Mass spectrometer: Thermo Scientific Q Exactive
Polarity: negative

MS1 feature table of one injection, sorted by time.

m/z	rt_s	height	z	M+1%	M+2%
770.948	1030	2.3e5	-	-	-
692.941	1030	2.2e5	-	-	-
122.022	1030	7.7e5	-	-	-
331.000	1030	3.1e5	-	-	-
128.005	1030	4.1e5	-	-	-
144.024	1030	4.1e5	-	-	-
570.987	1030	3.6e5	-	-	-
99.038	1030	3.0e5	-	-	-
680.958	1031	1.6e6	-	-	-
676.964	1031	4.7e5	-	-	-
451.988	1031	4.2e5	-	-	-
688.974	1031	3.3e5	-	-	-
116.929	1031	2.8e5	-	-	-
720.950	1031	2.8e5	-	-	-
553.960	1031	2.5e5	-	-	-
633.979	1031	2.3e5	-	-	-
377.092	1031	4.6e5	-	-	-
647.973	1031	4.1e5	-	-	-
563.514	1031	3.2e5	-	-	-
239.997	1031	2.4e5	-	-	-
606.970	1031	4.9e5	-	-	-
345.220	1031	2.7e5	-	-	-
658.976	1032	1.2e6	-	-	-
387.271	1032	1.0e6	-	-	-
142.074	1032	7.1e5	-	-	-
616.985	1032	3.3e5	-	-	-
774.976	1032	2.6e5	-	-	-
550.950	1032	6.9e5	2	38	-
746.986	1032	5.0e5	-	-	-
412.992	1032	3.3e5	-	-	-
541.098	1032	2.7e5	-	-	-
779.962	1032	2.3e5	-	-	-
592.975	1032	2.3e5	-	-	-
209.004	1032	9.8e5	-	-	-
504.971	1032	9.7e5	-	-	-
140.959	1032	6.8e5	-	-	-
628.477	1032	6.4e5	-	-	-
480.968	1032	5.5e5	-	-	-
469.355	1032	4.5e5	-	-	-
210.000	1032	2.9e5	-	-	-
97.027	1032	2.8e5	-	-	-
361.993	1032	2.5e5	-	-	-
884.955	1032	2.4e5	-	-	-
554.490	1033	6.0e5	-	-	-
128.005	1033	4.1e5	-	-	-
386.740	1033	2.8e5	-	-	-
763.463	1033	2.7e5	-	-	-
603.973	1033	5.5e5	2	50	-
106.041	1033	5.5e5	-	-	-
904.984	1033	4.9e5	-	-	-
471.985	1033	4.3e5	-	-	-
628.967	1033	3.1e5	-	-	-
242.965	1033	2.8e5	-	-	-
740.978	1033	7.0e5	-	-	-
554.015	1033	5.1e5	-	-	-
804.463	1033	3.6e5	-	-	-
344.812	1033	2.7e5	-	-	-
645.475	1033	2.4e5	-	-	-
534.981	1033	3.9e5	-	-	-
554.991	1033	3.5e5	-	-	-
513.488	1033	3.2e5	-	-	-
881.971	1033	2.3e5	-	-	-
529.986	1033	2.3e5	-	-	-
632.952	1034	6.4e5	-	-	-
265.075	1034	3.3e5	-	-	-
792.980	1034	2.5e5	-	-	-
144.024	1034	6.2e5	-	-	-
98.975	1034	3.1e5	-	-	-
583.483	1034	2.5e5	-	-	-
142.323	1034	4.6e5	-	-	-
180.932	1034	3.2e5	-	-	-
967.967	1034	3.2e5	-	-	-
512.986	1035	1.2e6	-	-	-
139.728	1035	4.4e5	-	-	-
262.877	1035	3.1e5	-	-	-
203.033	1035	2.8e5	-	-	-
141.235	1035	4.2e5	-	-	-
141.134	1035	2.8e5	-	-	-
778.992	1035	1.0e6	-	-	-
710.974	1035	3.7e5	-	-	-
139.731	1035	3.1e5	-	-	-
852.951	1035	3.0e5	-	-	-
276.950	1035	2.6e5	-	-	-
615.955	1035	2.5e5	-	-	-
562.971	1036	5.6e5	-	-	-
863.004	1036	3.0e5	-	-	-
82.003	1036	6.5e5	-	-	-
106.041	1036	4.0e5	-	-	-
605.017	1036	2.6e5	-	-	-
612.002	1036	2.3e5	-	-	-
669.478	1036	7.1e5	-	-	-
365.964	1036	4.1e5	-	-	-
726.978	1036	3.7e5	-	-	-
800.470	1036	3.6e5	-	-	-
390.001	1036	3.4e5	-	-	-
182.013	1037	1.3e6	-	-	-
554.490	1037	4.7e5	-	-	-
677.465	1037	4.3e5	-	-	-
915.485	1037	3.7e5	-	-	-
718.466	1037	3.3e5	-	-	-
697.957	1037	2.7e5	-	-	-
874.989	1037	2.6e5	-	-	-
227.005	1037	2.6e5	-	-	-
545.972	1037	1.3e6	-	-	-
222.895	1037	8.3e5	-	-	-
304.823	1037	7.7e5	-	-	-
587.475	1037	7.6e5	-	-	-
362.982	1037	6.2e5	-	-	-
644.974	1037	5.3e5	-	-	-
616.996	1037	4.2e5	-	-	-
774.977	1037	3.8e5	-	-	-
904.984	1037	3.7e5	-	-	-
595.492	1037	3.7e5	-	-	-
927.966	1037	3.4e5	-	-	-
592.978	1037	3.3e5	-	-	-
418.974	1037	2.9e5	-	-	-
118.041	1037	2.8e5	-	-	-
553.959	1037	2.6e5	-	-	-
910.990	1037	2.9e5	-	-	-
681.961	1037	2.8e5	-	-	-
624.984	1037	2.8e5	-	-	-
155.033	1037	2.6e5	-	-	-
602.977	1037	3.9e5	-	-	-
770.947	1038	3.7e5	-	-	-
447.967	1038	3.2e5	-	-	-
636.493	1038	3.1e5	-	-	-
551.440	1038	3.0e5	-	-	-
345.217	1038	2.4e5	-	-	-
222.918	1038	6.7e5	-	-	-
304.860	1038	5.2e5	-	-	-
659.979	1038	2.9e5	-	-	-
386.793	1038	2.5e5	-	-	-
265.017	1038	5.3e5	-	-	-
628.978	1038	3.0e5	-	-	-
845.962	1039	3.7e5	-	-	-
282.975	1039	3.3e5	-	-	-
767.981	1039	3.0e5	-	-	-
727.967	1039	2.9e5	-	-	-
631.968	1039	2.8e5	-	-	-
451.988	1039	4.1e5	-	-	-
561.975	1039	3.7e5	-	-	-
142.085	1039	2.8e5	-	-	-
263.146	1039	2.7e5	-	-	-
627.976	1039	1.6e6	-	-	-
387.265	1039	1.1e6	-	-	-
82.003	1039	6.3e5	-	-	-
469.347	1039	5.3e5	-	-	-
763.962	1039	4.0e5	-	-	-
247.985	1039	3.6e5	-	-	-
633.980	1039	3.2e5	-	-	-
788.490	1039	2.9e5	-	-	-
183.014	1039	2.9e5	-	-	-
636.465	1039	2.8e5	-	-	-
586.974	1040	1.5e6	-	-	-
696.989	1040	1.3e6	-	-	-
141.074	1040	7.3e5	-	-	-
822.980	1040	6.3e5	-	-	-
903.506	1040	3.8e5	-	-	-
688.945	1040	2.5e5	-	-	-
636.994	1040	3.5e5	-	-	-
677.960	1040	2.4e5	-	-	-
674.977	1040	3.3e5	-	-	-
364.978	1040	2.7e5	-	-	-
78.959	1040	1.2e6	-	-	-
885.965	1040	4.6e5	-	-	-
537.016	1040	3.8e5	-	-	-
687.020	1040	3.8e5	-	-	-
548.957	1040	3.0e5	-	-	-
763.462	1040	2.4e5	-	-	-
429.024	1041	5.2e5	-	-	-
792.483	1041	6.7e5	-	-	-
493.492	1041	4.6e5	-	-	-
389.006	1041	4.4e5	-	-	-
480.968	1041	3.5e5	-	-	-
226.028	1041	2.9e5	-	-	-
386.784	1041	1.5e6	1	8	-
844.964	1041	1.4e6	-	-	-
280.979	1041	9.0e5	-	-	-
82.003	1041	7.2e5	-	-	-
803.963	1041	5.4e5	-	-	-
534.994	1041	4.3e5	-	-	-
101.024	1041	3.9e5	-	-	-
628.978	1041	3.1e5	-	-	-
550.619	1041	3.1e5	-	-	-
823.012	1041	3.0e5	-	-	-
575.998	1042	1.8e6	-	-	-
750.980	1042	1.7e6	1	21	-
657.498	1042	1.5e6	-	-	-
553.989	1042	1.4e6	-	-	-
762.962	1042	1.4e6	-	-	-
603.973	1042	6.4e5	-	-	-
106.041	1042	4.3e5	-	-	-
932.529	1042	4.1e5	-	-	-
810.024	1042	3.5e5	-	-	-
769.022	1042	3.3e5	-	-	-
307.003	1042	2.8e5	-	-	-
127.997	1042	1.7e6	-	-	-
606.970	1042	5.1e5	-	-	-
774.976	1042	3.5e5	-	-	-
305.230	1043	6.0e5	-	-	-
860.996	1043	5.8e5	-	-	-
710.978	1043	3.7e5	-	-	-
261.979	1043	3.2e5	-	-	-
686.965	1043	2.8e5	-	-	-
575.495	1043	1.5e6	-	-	-
926.966	1043	1.2e6	-	-	-
468.705	1043	6.6e5	-	-	-
833.485	1043	5.9e5	-	-	-
595.492	1043	5.8e5	-	-	-
796.960	1043	4.7e5	-	-	-
892.026	1043	2.7e5	-	-	-
881.048	1043	2.6e5	-	-	-
347.020	1043	6.5e5	-	-	-
526.988	1043	3.7e5	-	-	-
886.469	1043	3.7e5	-	-	-
729.975	1043	3.6e5	-	-	-
529.986	1043	2.7e5	-	-	-
636.465	1043	2.6e5	-	-	-
122.033	1043	2.3e5	-	-	-
140.009	1044	2.9e5	-	-	-
103.040	1044	2.8e5	-	-	-
135.045	1044	2.5e5	-	-	-
75.009	1044	7.9e5	-	-	-
141.966	1044	7.5e5	-	-	-
587.475	1044	4.8e5	-	-	-
143.108	1044	3.4e5	-	-	-
411.992	1044	1.1e6	-	-	-
665.485	1044	5.9e5	-	-	-
838.544	1044	4.8e5	-	-	-
227.087	1044	3.3e5	-	-	-
131.083	1044	6.0e5	-	-	-
608.992	1044	2.8e5	-	-	-
373.011	1045	1.0e6	-	-	-
635.992	1045	6.8e5	-	-	-
747.488	1045	6.2e5	-	-	-
561.975	1045	5.2e5	-	-	-
554.490	1045	4.4e5	-	-	-
715.540	1045	4.2e5	-	-	-
628.979	1045	3.2e5	-	-	-
633.980	1045	3.1e5	-	-	-
996.989	1045	2.7e5	-	-	-
387.269	1045	1.4e6	-	-	-
698.499	1045	1.4e6	-	-	-
692.973	1045	9.6e5	-	-	-
469.350	1045	6.3e5	-	-	-
914.987	1045	6.0e5	-	-	-
99.038	1045	3.2e5	-	-	-
345.221	1045	2.7e5	-	-	-
673.996	1045	2.2e5	-	-	-
262.955	1045	4.2e5	-	-	-
551.446	1045	3.3e5	-	-	-
710.481	1046	8.3e5	-	-	-
862.506	1046	6.7e5	-	-	-
139.726	1046	3.8e5	-	-	-
650.987	1046	3.7e5	-	-	-
927.969	1046	3.6e5	-	-	-
630.960	1046	3.1e5	-	-	-
263.149	1046	3.0e5	-	-	-
714.956	1046	6.4e5	-	-	-
236.065	1046	3.6e5	-	-	-
920.045	1046	3.3e5	-	-	-
583.983	1046	3.3e5	-	-	-
203.033	1046	3.0e5	-	-	-
791.982	1046	1.4e6	-	-	-
291.008	1046	1.2e6	-	-	-
594.990	1046	1.1e6	-	-	-
833.483	1046	8.3e5	-	-	-
616.997	1046	5.3e5	-	-	-
721.959	1046	4.8e5	-	-	-
713.971	1046	3.6e5	-	-	-
633.537	1046	3.4e5	-	-	-
652.962	1046	3.2e5	-	-	-
471.009	1047	9.2e5	-	-	-
504.971	1047	6.3e5	-	-	-
562.971	1047	6.2e5	-	-	-
915.486	1047	6.0e5	-	-	-
870.493	1047	4.4e5	-	-	-
471.985	1047	4.2e5	-	-	-
712.963	1047	3.6e5	-	-	-
751.976	1047	3.6e5	-	-	-
858.511	1047	2.7e5	-	-	-
858.011	1047	5.4e5	-	-	-
462.938	1047	4.8e5	-	-	-
829.990	1047	3.3e5	-	-	-
493.995	1047	1.2e6	-	-	-
833.985	1047	4.0e5	-	-	-
183.014	1047	3.8e5	-	-	-
756.980	1047	3.5e5	-	-	-
923.474	1047	3.3e5	-	-	-
706.985	1047	3.3e5	-	-	-
718.961	1047	3.2e5	-	-	-
624.985	1047	2.9e5	-	-	-
468.709	1047	7.0e5	-	-	-
592.973	1047	4.5e5	-	-	-
511.026	1047	3.8e5	-	-	-
759.470	1047	3.3e5	-	-	-
697.958	1047	2.9e5	-	-	-
262.877	1047	2.7e5	-	-	-
709.979	1048	1.7e6	-	-	-
610.970	1048	1.4e6	-	-	-
659.002	1048	6.1e5	-	-	-
198.976	1048	6.0e5	-	-	-
910.994	1048	6.0e5	-	-	-
881.972	1048	5.7e5	-	-	-
687.021	1048	4.6e5	-	-	-
522.012	1048	3.9e5	-	-	-
550.623	1048	3.2e5	-	-	-
940.013	1048	3.1e5	-	-	-
604.475	1048	2.9e5	-	-	-
669.978	1048	2.8e5	-	-	-
739.501	1048	1.4e6	-	-	-
832.983	1048	1.1e6	-	-	-
106.041	1048	6.7e5	-	-	-
82.003	1048	6.6e5	-	-	-
891.526	1048	5.0e5	-	-	-
602.977	1048	4.4e5	-	-	-
846.029	1048	4.0e5	-	-	-
261.979	1048	3.0e5	-	-	-
685.976	1048	5.6e5	-	-	-
717.017	1048	5.1e5	-	-	-
751.481	1049	7.5e5	-	-	-
583.482	1049	6.4e5	-	-	-
874.485	1049	5.3e5	-	-	-
240.992	1049	4.6e5	-	-	-
636.493	1049	3.3e5	-	-	-
920.547	1049	2.8e5	-	-	-
803.963	1049	6.1e5	-	-	-
576.999	1049	5.4e5	-	-	-
735.506	1049	5.3e5	-	-	-
899.011	1049	5.7e5	-	-	-
962.050	1049	5.0e5	-	-	-
767.983	1049	3.9e5	-	-	-
488.984	1049	3.6e5	-	-	-
882.474	1049	3.5e5	-	-	-
845.465	1049	3.0e5	-	-	-
896.018	1049	3.0e5	-	-	-
643.978	1049	3.0e5	-	-	-
729.976	1049	2.8e5	-	-	-
676.965	1050	7.1e5	-	-	-
141.208	1050	2.7e5	-	-	-
124.002	1050	2.2e5	-	-	-
455.014	1050	6.0e5	-	-	-
594.962	1050	5.0e5	-	-	-
554.490	1050	3.9e5	-	-	-
736.007	1050	3.1e5	-	-	-
645.475	1050	3.1e5	-	-	-
603.974	1050	6.9e5	-	-	-
624.978	1050	3.2e5	-	-	-
529.970	1050	2.4e5	-	-	-
130.088	1051	1.6e6	-	-	-
903.506	1051	5.2e5	-	-	-
181.087	1051	3.5e5	-	-	-
794.966	1051	3.2e5	-	-	-
945.008	1051	2.9e5	-	-	-
534.493	1051	1.1e6	-	-	-
951.994	1051	5.9e5	-	-	-
602.977	1051	5.1e5	-	-	-
863.007	1051	3.9e5	-	-	-
763.463	1051	2.5e5	-	-	-
144.024	1051	5.4e5	-	-	-
120.038	1051	4.9e5	-	-	-
688.975	1051	4.7e5	-	-	-
777.009	1051	4.5e5	-	-	-
676.993	1051	4.1e5	-	-	-
139.729	1051	3.5e5	-	-	-
815.017	1051	3.1e5	-	-	-
140.798	1052	6.0e5	3	26	-
858.510	1052	5.0e5	-	-	-
563.514	1052	4.3e5	-	-	-
673.029	1052	4.1e5	-	-	-
115.076	1052	3.8e5	-	-	-
845.963	1052	3.4e5	-	-	-
758.968	1052	9.8e5	-	-	-
879.545	1052	4.3e5	-	-	-
650.987	1052	3.7e5	-	-	-
706.988	1052	3.5e5	-	-	-
751.981	1052	3.5e5	-	-	-
693.964	1052	3.3e5	-	-	-
646.018	1052	6.0e5	-	-	-
544.941	1052	4.1e5	-	-	-
553.960	1052	3.1e5	-	-	-
616.999	1053	6.5e5	-	-	-
386.739	1053	4.7e5	-	-	-
595.491	1053	4.2e5	-	-	-
305.231	1053	6.6e5	-	-	-
551.446	1053	3.8e5	-	-	-
808.983	1053	3.3e5	-	-	-
387.269	1053	1.4e6	-	-	-
469.353	1053	7.1e5	-	-	-
886.467	1053	3.6e5	-	-	-
686.478	1053	3.4e5	-	-	-
263.149	1053	2.9e5	-	-	-
701.991	1053	2.7e5	-	-	-
140.889	1054	6.4e5	-	-	-
810.025	1054	6.3e5	-	-	-
822.005	1054	1.7e6	-	-	-
845.968	1054	3.4e5	-	-	-
223.145	1054	9.6e5	-	-	-
955.987	1054	6.4e5	-	-	-
643.979	1054	5.7e5	-	-	-
